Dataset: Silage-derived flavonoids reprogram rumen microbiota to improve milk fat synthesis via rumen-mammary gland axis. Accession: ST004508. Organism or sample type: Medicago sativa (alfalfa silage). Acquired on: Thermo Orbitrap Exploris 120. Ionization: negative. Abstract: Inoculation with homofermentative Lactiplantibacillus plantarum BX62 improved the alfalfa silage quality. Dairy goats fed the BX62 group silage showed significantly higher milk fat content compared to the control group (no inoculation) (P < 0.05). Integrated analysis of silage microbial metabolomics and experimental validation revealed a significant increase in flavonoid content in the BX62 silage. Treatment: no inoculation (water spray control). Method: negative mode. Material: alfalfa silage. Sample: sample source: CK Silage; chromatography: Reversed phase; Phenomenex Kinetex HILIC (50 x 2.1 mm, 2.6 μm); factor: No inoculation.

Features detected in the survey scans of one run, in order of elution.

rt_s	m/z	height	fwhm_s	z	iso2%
185	759.2104	4.4e6	6	1	-
185	407.0771	3.1e6	4	2	-
185	467.1575	2.5e6	4	-	-
185	509.0910	2.2e6	5	-	-
185	524.2016	2.2e6	3	-	-
185	241.1433	2.2e6	8	-	-
185	338.1595	2.1e6	3	-	-
185	479.0998	2.1e6	4	-	-
185	872.1810	1.4e6	3	2	-
185	463.0865	1.1e6	3	-	-
185	464.2048	1.0e6	3	-	-
185	257.0549	9.7e5	6	-	-
185	283.1538	7.3e6	4	1	-
185	320.1159	5.9e6	4	-	-
185	411.1314	5.3e6	4	1	-
185	195.1381	3.0e6	4	-	-
185	177.0549	2.9e6	2	-	-
185	271.1647	2.5e6	3	-	-
185	195.1017	2.4e6	3	-	-
185	447.1852	2.2e6	3	-	-
185	815.1616	1.9e6	3	1	-
185	631.2374	1.7e6	5	-	-
185	393.0812	1.6e6	2	-	-
185	887.6872	1.6e6	3	-	-
185	217.1436	1.6e6	3	-	-
185	329.1704	1.5e6	4	-	-
185	431.1328	1.2e6	3	-	-
185	651.1909	1.2e6	4	-	-
185	244.1545	1.0e6	2	-	-
185	519.1117	9.8e5	4	-	-
185	242.0926	9.7e5	3	-	-
185	401.1585	9.7e5	3	-	-
185	591.2615	9.6e5	3	-	-
185	830.1821	9.6e5	3	-	-
185	679.2204	7.9e6	3	1	11
185	244.1180	2.9e6	4	-	-
185	267.0862	2.8e6	3	-	-
185	333.1904	2.8e6	9	-	-
185	329.1127	2.7e6	3	-	-
185	378.1762	2.6e6	4	-	-
185	297.1694	1.6e6	3	-	-
185	645.2520	1.1e6	4	-	-
185	237.0758	1.0e6	4	-	-
186	813.1485	5.3e6	4	1	-
186	891.3623	4.2e6	3	1	-
186	301.0703	2.3e6	4	-	-
186	179.1068	1.8e6	3	-	-
186	344.1700	1.5e6	6	-	-
186	531.1702	1.2e6	6	-	-
186	663.2651	4.1e6	3	1	-
186	393.0480	3.5e6	4	-	-
186	459.1279	3.2e6	9	-	-
186	591.1992	2.0e6	3	-	-
186	147.0445	1.2e6	3	-	-
186	504.1074	1.1e6	5	-	-
186	510.1859	1.0e6	5	-	-
186	445.1698	9.9e5	5	-	-
186	288.1803	9.9e5	3	-	-
186	479.0810	5.4e6	4	2	-
186	553.2060	4.8e6	3	1	-
186	960.1969	2.9e6	3	2	-
186	397.1141	2.3e6	5	-	-
186	403.1381	2.1e6	7	-	-
186	503.2476	1.3e6	8	-	-
186	369.1322	1.3e6	2	-	-
186	271.0601	1.3e6	2	-	-
186	651.3115	1.2e6	6	-	-
186	200.0919	1.0e6	5	-	-
186	353.0862	1.0e6	12	-	-
186	361.1856	9.6e5	6	-	-
187	695.1704	4.0e6	3	2	-
187	1033.7077	3.6e6	3	2	-
187	273.1331	3.0e6	4	-	-
187	794.2135	2.3e6	3	2	-
187	363.2256	1.6e6	5	-	-
187	248.0916	1.6e6	4	-	-
187	557.2367	1.5e6	2	-	-
187	295.1174	1.3e6	5	-	-
187	793.7085	1.1e6	2	-	-
187	1016.3077	1.0e6	7	-	-
187	515.2481	9.6e5	4	-	-
187	943.1747	4.9e6	4	1	-
187	583.2004	3.7e6	3	1	-
187	367.1018	2.8e6	5	-	-
187	301.1755	2.8e6	6	-	-
187	363.0705	2.3e6	3	-	-
187	397.1982	1.9e6	5	-	-
187	363.1290	1.7e6	3	-	-
187	606.1813	1.0e6	2	-	-
187	491.1750	7.9e6	4	1	12
187	237.1122	4.1e6	3	-	-
187	946.1930	2.5e6	4	-	-
187	259.1175	2.4e6	7	-	-
187	466.1734	2.1e6	6	-	-
187	781.3078	1.5e6	4	1	-
187	307.1174	1.3e6	5	-	-
187	314.1232	1.2e6	6	-	-
187	295.0613	1.2e6	3	-	-
187	629.2216	1.2e6	8	-	-
187	364.1744	1.1e6	2	-	-
187	659.1226	1.1e6	1	-	-
187	463.2178	1.1e6	8	-	-
188	537.2167	4.7e6	3	1	-
188	696.1773	4.2e6	3	2	-
188	329.0646	3.8e6	4	-	-
188	211.0602	3.1e6	3	-	-
188	397.1394	2.5e6	3	-	-
188	461.1463	1.7e6	6	-	-
188	795.1830	1.7e6	3	-	-
188	392.0729	1.7e6	3	2	-
188	378.1541	1.7e6	3	-	-
188	258.0975	1.5e6	7	-	-
188	605.0216	1.5e6	3	-	-
188	421.1852	1.4e6	2	-	-
188	407.1146	1.0e6	3	-	-
188	549.1593	9.8e5	4	-	-
188	387.1311	8.1e6	6	1	-
188	757.1955	5.9e6	4	1	-
188	305.1051	5.1e6	5	-	-
188	945.1896	4.3e6	5	2	-
188	309.0173	4.2e6	3	-	-
188	419.1692	4.2e6	3	1	-
188	867.3261	3.4e6	3	1	-
188	708.1754	3.1e6	4	1	-
188	395.1245	2.2e6	3	-	-
188	464.0937	1.4e6	5	-	-
188	207.0653	1.3e6	6	-	-
188	946.6955	1.2e6	4	-	-
188	1053.2473	9.6e5	4	-	-
189	429.1747	6.0e6	4	1	-
189	819.2322	4.4e6	6	1	-
189	1018.2010	4.2e6	4	2	-
189	462.2149	3.1e6	10	-	-
189	392.1684	2.4e6	2	1	-
189	413.1461	2.0e6	3	-	-
189	220.0969	1.9e6	3	-	-
189	515.1173	1.9e6	10	-	-
189	462.1897	1.7e6	3	-	-
189	371.1331	1.6e6	4	-	-
189	411.1173	1.6e6	3	-	-
189	387.1067	1.5e6	6	-	-
189	615.2405	1.3e6	5	-	-
189	269.1747	1.2e6	2	-	-
189	288.1438	1.1e6	1	-	-
189	383.1250	1.0e6	3	-	-
189	588.2762	1.0e6	2	-	-
189	681.1713	3.2e6	3	2	-
189	551.2325	3.1e6	3	1	-
189	309.1329	2.5e6	7	-	-
189	417.1537	2.4e6	3	-	-
189	400.0700	2.2e6	4	-	-
189	495.0919	2.0e6	9	-	-
189	391.5670	1.9e6	5	-	-
189	307.1303	1.8e6	5	-	-
189	330.1544	1.8e6	2	-	-
189	242.1023	1.6e6	4	-	-
189	458.2375	1.6e6	13	-	-
189	449.1644	9.9e5	2	-	-
189	300.1437	3.9e6	5	-	-
189	541.1572	2.6e6	3	1	-
189	285.1332	2.0e6	8	-	-
189	477.1017	1.3e6	3	-	-
189	801.1460	1.2e6	2	-	-
189	649.1748	1.1e6	2	-	-
189	457.1720	9.9e5	3	-	-
190	339.1220	4.3e6	3	-	-
190	327.1223	3.1e6	3	-	-
190	95.2429	1.8e6	4	-	-
190	563.1777	1.5e6	3	-	-
190	842.1698	1.5e6	5	2	-
190	265.1198	1.3e6	2	-	-
190	273.1232	1.3e6	3	-	-
190	211.1329	1.2e6	2	-	-
190	301.1281	1.1e6	3	-	-
190	916.6851	1.1e6	4	-	-
190	930.1855	7.3e6	4	2	-
190	1003.6975	4.9e6	4	2	-
190	144.0447	3.7e6	2	-	-
190	429.5877	3.1e6	5	-	-
190	424.2173	2.6e6	5	-	-
190	783.1379	2.5e6	4	1	-
190	843.1977	2.5e6	4	1	-
190	561.2175	2.3e6	6	-	-
190	315.1435	2.2e6	6	-	-
190	635.1590	2.1e6	3	1	-
190	857.6757	1.9e6	4	-	-
190	120.0119	1.6e6	2	-	-
190	680.1655	1.4e6	4	2	-
190	295.0810	1.4e6	3	-	-
190	569.2014	1.2e6	4	-	-
190	436.1627	1.2e6	5	-	-
190	533.1855	1.1e6	2	-	-
190	384.5776	1.0e6	2	-	-
190	485.1683	1.0e6	2	-	-
190	817.2157	9.8e5	1	-	-
190	289.1643	4.9e6	6	-	-
190	391.0653	4.7e6	6	-	-
190	915.1802	4.5e6	5	2	-
190	667.1856	4.3e6	3	1	-
190	341.1377	3.8e6	2	1	-
190	391.1602	2.3e6	10	-	-
190	299.0543	1.9e6	6	-	-
190	375.2006	1.5e6	15	-	-
190	461.1797	1.5e6	2	-	-
190	512.1188	1.2e6	7	-	-
190	624.6580	1.1e6	4	-	-
190	279.1224	9.7e5	3	-	-
191	393.0811	4.3e6	3	1	-
191	247.1539	3.9e6	4	-	-
191	988.1907	3.8e6	4	2	-
191	793.2058	3.8e6	3	2	-
191	135.0445	2.5e6	4	-	-
191	421.0931	1.8e6	4	2	-
191	643.2367	1.6e6	2	-	-
191	475.1581	1.5e6	2	-	-
191	506.2126	1.3e6	2	-	-
191	812.3185	1.3e6	6	-	-
191	417.1173	1.1e6	2	-	-
191	177.0185	1.0e6	2	-	-
191	91.0549	7.0e6	3	-	-
191	527.2110	3.5e6	4	1	-
191	703.1333	2.9e6	6	1	-
191	619.1933	1.8e6	3	1	-
191	209.0809	1.7e6	4	-	-
191	377.1442	1.6e6	4	-	-
191	375.1576	1.2e6	3	-	-
191	721.3257	1.1e6	3	-	-
191	239.0915	9.8e5	2	-	-
191	317.0653	7.7e6	3	1	-
191	630.2436	5.6e6	3	1	-
191	511.6169	3.1e6	7	-	-
191	615.1899	3.0e6	7	1	-
191	778.2007	2.6e6	5	2	-
191	263.0548	2.5e6	4	-	-
191	314.6179	2.2e6	2	-	-
191	488.0948	1.6e6	6	-	-
191	333.1545	1.1e6	5	-	-
191	517.2262	9.7e5	2	-	-
192	678.1652	5.2e6	3	1	-
192	553.2063	4.0e6	4	1	-
192	143.0706	2.6e6	3	-	-
192	329.0772	2.1e6	4	-	-
192	311.1487	2.0e6	4	-	-
192	779.2882	1.9e6	5	1	-
192	350.1440	1.7e6	3	-	-
192	435.2946	1.6e6	6	-	-
192	411.2501	1.4e6	12	-	-
192	401.1229	1.4e6	4	-	-
192	538.2284	1.3e6	3	-	-
192	284.1488	1.3e6	3	-	-
192	329.1952	1.2e6	23	-	-
192	597.2841	1.0e6	3	-	-
192	891.7437	9.7e5	4	-	-
192	736.3313	8.0e6	3	2	-
192	387.0734	7.6e6	3	1	-
192	227.1278	5.2e6	4	1	-
192	575.3053	5.0e6	2	1	-
192	331.2111	3.9e6	3	-	-
192	475.0864	3.4e6	3	-	-
192	319.0446	2.8e6	4	-	-
192	577.2377	2.5e6	3	-	-
192	567.1849	2.2e6	4	-	-
192	269.1382	1.9e6	5	-	-
192	706.3199	1.9e6	3	2	-
192	271.1898	1.6e6	3	-	-
192	253.1433	1.4e6	6	-	-
192	307.0918	1.3e6	12	-	-
192	291.1800	1.1e6	5	-	-
192	343.1168	1.1e6	3	-	-
192	330.1903	1.0e6	2	-	-
192	307.1663	9.9e5	2	-	-
192	763.1948	9.7e5	3	-	-
192	511.1152	6.5e6	6	-	-
192	406.0886	3.6e6	5	2	-
192	223.1077	1.9e6	3	-	-
192	509.1099	1.9e6	4	2	-
192	617.2799	1.8e6	4	2	-
192	551.1901	1.7e6	3	-	-
192	240.0867	1.6e6	4	-	-
192	328.1750	1.4e6	4	-	-
192	391.1955	1.2e6	10	-	-
192	796.1974	1.2e6	6	-	-
192	589.2842	1.1e6	3	-	-
193	262.0709	3.4e6	4	-	-
193	613.2273	3.2e6	4	-	-
193	358.1490	3.1e6	4	-	-
193	811.3139	3.0e6	7	-	-
193	254.0952	1.7e6	80	-	-
193	331.0449	1.6e6	3	-	-
193	973.6876	1.5e6	8	-	-
193	160.0396	1.1e6	2	-	-
193	293.1024	1.0e6	2	-	-
193	496.1098	5.9e6	6	2	-
193	197.1173	5.0e6	3	-	-
193	414.5827	2.9e6	6	-	-
193	419.1906	1.2e6	4	-	-
193	697.1742	1.2e6	3	-	-
193	735.3211	1.2e6	2	-	-
193	289.1280	1.0e6	8	-	-
193	393.0989	1.0e6	3	-	-
193	372.1658	9.8e5	2	-	-
194	319.0842	8.0e6	8	1	-
194	567.1333	7.1e6	3	1	-
194	297.0636	6.9e6	7	1	-
194	363.2376	4.6e6	6	1	-
194	813.1873	3.2e6	3	1	-
194	900.1750	3.1e6	7	2	-
194	258.1336	2.4e6	3	-	-
194	522.1837	1.8e6	4	1	-
194	342.1539	1.8e6	3	-	-
194	619.1644	1.7e6	3	-	-
194	316.1385	1.6e6	3	-	-
194	307.0809	1.5e6	3	-	-
194	385.0652	1.3e6	5	-	-
194	679.2587	1.2e6	3	-	-
194	343.0807	1.2e6	4	-	-
194	827.6658	1.2e6	6	-	-
194	274.1729	1.2e6	6	-	-
194	333.1180	1.1e6	7	-	-
194	320.0993	8.1e6	4	2	-
194	621.1437	7.2e6	3	1	-
194	343.1532	3.9e6	3	1	-
194	392.1735	3.9e6	4	1	-
194	399.1309	2.5e6	4	-	-
194	303.0892	2.4e6	4	-	-
194	787.2056	1.9e6	4	-	-
194	294.1332	1.8e6	3	-	-
194	132.0782	1.8e6	3	-	-
194	347.1696	1.7e6	5	-	-
194	346.1676	1.5e6	4	-	-
194	356.1694	1.4e6	2	-	-
194	91.9084	1.2e6	4	-	-
194	604.3009	1.1e6	2	-	-
194	207.0652	1.1e6	4	-	-
194	353.1012	7.9e6	3	1	-
194	275.1851	5.7e6	7	1	-
194	549.1957	2.1e6	3	-	-
194	787.2778	2.0e6	3	1	-
194	447.1636	1.9e6	3	-	-
194	493.1489	1.8e6	2	-	-
194	307.1193	1.8e6	7	-	-
194	766.1888	1.4e6	5	-	-
194	453.0847	1.3e6	4	-	-
194	279.0989	1.2e6	2	-	-
194	306.1178	1.2e6	3	-	-
194	839.3091	1.1e6	6	-	-
194	331.1385	1.1e6	9	-	-
194	479.0803	1.0e6	4	-	-
195	225.1121	3.8e6	7	-	-
195	341.1012	3.8e6	3	1	-
195	299.1486	2.9e6	5	-	-
195	431.1693	2.7e6	3	-	-
195	77.0392	2.1e6	3	-	-
195	355.1170	1.8e6	5	-	-
195	901.1787	1.5e6	8	2	-
195	639.1616	1.3e6	4	-	-
195	265.0707	1.3e6	3	-	-
195	672.1491	1.2e6	2	-	-
195	407.0894	1.1e6	2	-	-
195	347.0870	1.0e6	4	-	-
195	315.1072	9.5e5	2	-	-
195	371.1118	7.8e6	4	1	-
195	273.1694	6.6e6	10	-	-
195	384.0756	6.4e6	4	2	-
195	269.0442	5.2e6	7	1	-
195	489.1381	3.4e6	4	1	-
195	597.1955	3.1e6	4	1	-
195	648.1541	2.7e6	3	-	-
195	167.0341	2.3e6	3	-	-
195	769.1583	2.2e6	4	1	-
195	157.0862	2.1e6	4	-	-
195	812.1594	2.0e6	4	2	-
195	409.2351	1.4e6	5	-	-
195	330.1541	1.4e6	3	-	-
195	621.0526	1.2e6	3	-	-
195	302.1592	1.2e6	3	-	-
195	265.0468	1.2e6	2	-	-
195	445.0756	1.2e6	3	-	-
195	367.2105	1.2e6	2	-	-
195	301.0703	1.2e6	2	-	-
195	264.1229	1.1e6	3	-	-
195	967.2829	9.5e5	4	-	-
195	151.0605	9.5e5	90	-	-
195	193.0497	3.4e6	3	-	-
195	265.1433	2.6e6	6	-	-
195	312.1228	2.4e6	2	-	-
195	215.1278	2.2e6	5	-	-
195	273.0757	1.8e6	3	-	-
195	885.1688	1.6e6	5	2	-
195	455.0603	1.6e6	4	-	-
195	736.1794	1.6e6	3	-	-
195	510.0988	1.5e6	14	-	-
195	803.2351	1.2e6	9	-	-
195	705.2509	1.2e6	3	-	-
195	817.2158	1.0e6	4	-	-
195	544.2499	9.9e5	3	-	-
195	309.0998	9.5e5	3	-	-
196	494.1048	7.0e6	6	2	-
196	258.0914	5.8e6	4	2	-
196	183.1018	3.2e6	8	-	-
